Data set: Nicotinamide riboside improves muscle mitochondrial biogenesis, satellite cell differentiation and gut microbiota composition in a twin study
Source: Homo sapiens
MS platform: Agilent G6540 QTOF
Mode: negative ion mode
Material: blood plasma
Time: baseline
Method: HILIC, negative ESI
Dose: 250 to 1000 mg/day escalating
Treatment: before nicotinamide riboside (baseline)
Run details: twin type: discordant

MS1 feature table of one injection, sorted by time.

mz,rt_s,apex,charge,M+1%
270.046,299,1.6e3,-,-
598.998,299,1.4e3,-,-
458.989,300,1.9e3,-,-
322.991,300,1.9e3,-,-
562.995,300,1.7e3,-,-
330.982,300,1.6e3,-,-
622.998,300,1.6e3,-,-
586.995,300,1.5e3,-,-
340.992,300,1.4e3,-,-
608.989,300,1.3e3,-,-
728.998,300,1.2e3,-,-
500.994,301,2.0e3,-,-
488.991,301,1.8e3,-,-
464.995,301,1.7e3,-,-
552.996,301,1.6e3,-,-
476.991,301,1.5e3,-,-
258.997,301,1.5e3,-,-
556.991,301,1.4e3,-,-
342.991,301,1.4e3,-,-
502.990,301,1.4e3,-,-
676.994,301,1.4e3,-,-
638.997,301,1.4e3,-,-
392.990,301,1.3e3,-,-
364.991,301,1.3e3,-,-
861.001,301,1.3e3,-,-
753.004,301,1.3e3,-,-
891.003,301,1.2e3,-,-
856.997,301,1.1e3,-,-
851.001,301,1.1e3,-,-
454.992,301,1.8e3,-,-
412.982,301,1.8e3,-,-
334.986,301,1.8e3,-,-
536.998,301,1.8e3,-,-
368.985,301,1.7e3,-,-
360.995,301,1.6e3,-,-
304.991,301,1.6e3,-,-
602.994,301,1.6e3,-,-
420.998,301,1.6e3,-,-
428.994,301,1.6e3,-,-
382.998,301,1.5e3,-,-
